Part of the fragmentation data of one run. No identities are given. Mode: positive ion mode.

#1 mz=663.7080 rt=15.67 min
moz: [495.227, 496.211, 497.268, 551.252, 552.235, 607.300, 608.265]
int: [261, 187, 43, 750, 301, 1000, 263]

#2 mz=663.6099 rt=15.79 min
moz: [495.224, 496.209, 549.382, 551.248, 552.234, 607.267, 608.294]
int: [282, 144, 59, 871, 351, 1000, 284]

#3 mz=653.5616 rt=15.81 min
moz: [271.009, 313.158, 314.243, 317.126, 329.076, 371.196, 372.229, 484.132, 485.182, 498.121, 513.201, 527.353, 634.335, 635.324]
int: [208, 419, 154, 99, 205, 1000, 209, 87, 182, 85, 88, 165, 95, 90]

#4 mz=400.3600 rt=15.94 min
moz: [119.062, 147.048, 148.028, 164.027, 165.021, 217.046, 257.172, 299.138, 300.116, 354.111, 355.048, 380.296, 381.232, 398.238]
int: [101, 1000, 70, 287, 72, 182, 80, 109, 191, 115, 91, 140, 203, 92]

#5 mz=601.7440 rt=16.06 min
moz: [247.165, 349.121, 350.122, 415.181, 459.354, 557.360, 560.528, 564.273, 582.475, 583.188, 583.471, 584.342, 599.360, 599.584]
int: [90, 1000, 76, 195, 302, 88, 83, 96, 87, 122, 121, 121, 129, 68]

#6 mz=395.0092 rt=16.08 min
moz: [197.104, 199.091, 241.202, 251.121, 267.153, 268.122, 269.157, 271.174, 293.160, 307.223, 311.134, 325.225, 375.299, 377.237]
int: [148, 178, 148, 221, 172, 464, 1000, 146, 159, 171, 555, 149, 172, 830]

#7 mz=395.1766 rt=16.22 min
moz: [173.020, 251.081, 268.115, 269.161, 283.139, 293.205, 307.301, 309.165, 311.183, 348.133, 349.202, 373.126, 377.222, 378.287]
int: [198, 181, 650, 528, 296, 176, 167, 142, 253, 227, 354, 143, 1000, 464]

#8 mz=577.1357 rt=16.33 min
moz: [237.109, 253.071, 295.170, 296.071, 354.976, 393.117, 394.129, 404.054, 535.330, 536.357, 537.285, 557.134, 559.319, 575.363]
int: [118, 196, 442, 118, 50, 102, 58, 58, 1000, 451, 51, 101, 125, 775]

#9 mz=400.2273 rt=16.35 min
moz: [115.033, 117.054, 147.032, 148.039, 164.146, 256.228, 296.251, 298.244, 300.085, 301.207, 353.300, 380.307, 381.282, 384.023]
int: [90, 110, 1000, 116, 217, 144, 76, 82, 114, 84, 99, 207, 107, 86]

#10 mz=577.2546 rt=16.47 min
moz: [239.188, 253.007, 265.156, 295.112, 296.087, 319.290, 393.166, 405.198, 531.266, 535.368, 536.250, 551.081, 559.258, 575.301]
int: [57, 110, 69, 244, 74, 56, 55, 61, 70, 434, 182, 66, 112, 1000]

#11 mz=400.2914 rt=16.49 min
moz: [131.098, 147.028, 147.995, 164.060, 217.037, 230.207, 300.136, 301.263, 327.180, 344.044, 355.185, 383.121, 391.393, 398.300]
int: [61, 1000, 55, 191, 91, 51, 191, 64, 57, 51, 70, 60, 56, 60]

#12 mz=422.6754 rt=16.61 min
moz: [134.061, 135.030, 148.127, 195.097, 239.044, 296.203, 322.243, 336.212, 337.255, 338.237, 350.167, 376.948, 377.277, 405.099]
int: [571, 68, 98, 159, 77, 185, 156, 1000, 408, 112, 73, 88, 116, 56]

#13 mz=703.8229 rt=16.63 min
moz: [232.049, 263.023, 350.198, 419.076, 435.209, 477.161, 486.026, 502.994, 554.241, 569.345, 577.219, 578.197, 647.897, 684.714]
int: [180, 190, 626, 427, 187, 222, 192, 214, 234, 960, 1000, 182, 205, 281]

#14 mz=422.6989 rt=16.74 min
moz: [134.095, 148.080, 195.064, 296.176, 322.207, 336.242, 337.244, 350.253, 351.270]
int: [242, 104, 49, 59, 84, 1000, 274, 125, 69]

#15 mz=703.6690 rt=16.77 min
moz: [232.170, 313.022, 350.129, 378.209, 459.149, 477.259, 533.178, 569.320, 574.494, 577.247, 578.190, 633.474, 684.522, 685.370]
int: [281, 138, 1000, 165, 236, 210, 152, 304, 214, 584, 250, 154, 141, 167]

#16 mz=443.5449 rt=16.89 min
moz: [260.905, 261.133, 275.098, 315.230, 337.053, 339.053, 357.137, 396.183, 397.233, 399.130, 421.410, 424.261, 427.108, 435.834]
int: [255, 1000, 425, 463, 284, 306, 236, 421, 420, 288, 263, 248, 772, 228]

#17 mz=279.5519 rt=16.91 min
moz: [121.002, 124.024, 137.127, 145.030, 149.005, 163.053, 180.025, 180.989, 190.970, 208.092, 208.999, 217.027, 219.194, 221.162]
int: [418, 442, 396, 274, 364, 351, 439, 331, 465, 1000, 352, 246, 278, 352]

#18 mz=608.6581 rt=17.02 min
moz: [268.886, 325.209, 355.009, 382.164, 463.307, 506.245, 519.449, 529.206, 547.475, 551.305, 552.343, 560.209, 576.481, 590.428]
int: [277, 157, 1000, 198, 287, 234, 292, 299, 347, 397, 165, 176, 189, 303]

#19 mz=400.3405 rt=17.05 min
moz: [117.105, 147.051, 148.140, 162.092, 164.074, 217.088, 256.237, 300.186, 355.229, 380.350, 381.176, 382.311, 383.184, 398.349]
int: [77, 1000, 85, 69, 264, 174, 120, 179, 74, 68, 111, 69, 87, 83]

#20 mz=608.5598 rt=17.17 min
moz: [268.913, 284.912, 340.178, 354.962, 364.803, 382.320, 483.303, 519.420, 536.210, 546.291, 551.265, 577.472, 583.959, 589.404]
int: [572, 279, 172, 1000, 178, 274, 191, 367, 184, 242, 468, 184, 181, 283]

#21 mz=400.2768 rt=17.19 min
moz: [147.054, 148.039, 164.034, 216.973, 256.232, 288.004, 300.048, 327.194, 354.125, 355.090, 356.127, 379.079, 381.228, 383.122]
int: [1000, 131, 214, 96, 147, 44, 103, 98, 106, 116, 93, 46, 95, 89]

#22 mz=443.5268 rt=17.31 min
moz: [176.910, 204.053, 254.147, 261.043, 274.968, 337.026, 344.041, 374.211, 375.024, 396.226, 400.124, 415.157, 424.452, 426.990]
int: [252, 234, 247, 1000, 476, 234, 237, 265, 265, 309, 248, 326, 307, 250]

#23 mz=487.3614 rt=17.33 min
moz: [266.178, 305.069, 306.049, 312.161, 329.116, 345.158, 429.163, 439.901, 441.290, 443.263, 445.142, 460.148, 468.322, 471.132]
int: [236, 1000, 185, 168, 470, 314, 235, 260, 652, 256, 243, 164, 260, 206]

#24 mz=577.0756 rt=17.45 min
moz: [194.994, 221.069, 265.145, 277.155, 393.175, 405.178, 487.180, 517.447, 548.064, 550.992, 552.042, 557.435, 560.190, 575.338]
int: [84, 62, 94, 61, 158, 73, 65, 118, 59, 67, 56, 53, 53, 1000]

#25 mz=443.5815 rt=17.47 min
moz: [261.025, 262.103, 263.160, 275.756, 287.085, 314.979, 337.193, 341.099, 397.229, 407.175, 421.909, 425.236, 427.356, 434.834]
int: [1000, 459, 504, 347, 346, 383, 438, 389, 820, 395, 326, 406, 343, 415]

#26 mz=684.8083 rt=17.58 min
moz: [268.912, 354.983, 355.985, 358.923, 429.005, 430.019, 430.986]
int: [48, 206, 56, 62, 1000, 340, 169]

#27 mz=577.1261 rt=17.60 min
moz: [263.178, 265.214, 319.221, 325.290, 337.185, 337.992, 393.113, 406.145, 518.882, 551.096, 553.379, 558.403, 559.271, 575.280]
int: [114, 301, 143, 112, 132, 91, 206, 116, 110, 105, 132, 91, 288, 1000]

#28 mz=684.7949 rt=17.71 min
moz: [268.923, 354.992, 355.988, 357.031, 358.923, 361.447, 375.255, 393.258, 428.975, 429.958, 431.004]
int: [65, 192, 67, 45, 71, 44, 44, 43, 1000, 340, 145]

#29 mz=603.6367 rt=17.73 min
moz: [247.173, 265.152, 310.084, 348.116, 416.678, 434.391, 437.085, 484.272, 529.434, 548.491, 573.258, 585.301, 586.249, 593.178]
int: [326, 1000, 200, 216, 182, 222, 292, 256, 255, 222, 184, 208, 202, 196]

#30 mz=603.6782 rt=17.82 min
moz: [265.182, 266.297, 313.270, 319.175, 339.324, 512.409, 519.320, 528.408, 537.241, 576.445, 585.448, 587.394, 588.661, 594.534]
int: [1000, 320, 224, 250, 362, 238, 252, 315, 211, 259, 296, 228, 221, 287]

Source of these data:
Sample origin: Fungi
Instrument: amaZon X
Study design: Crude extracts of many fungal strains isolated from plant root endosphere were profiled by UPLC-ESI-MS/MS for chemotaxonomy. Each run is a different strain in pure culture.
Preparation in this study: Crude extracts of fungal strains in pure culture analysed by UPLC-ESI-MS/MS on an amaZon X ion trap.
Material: crude extract of pure fungal culture
Method: UPLC-ESI-MS/MS, amaZon X
Setting: root endosphere isolate
Project: Metabolomics-based chemotaxonomy of root endophytic fungi - UPLC-ESI-MS/MS dataset
Tags: Endophytes, Fungi
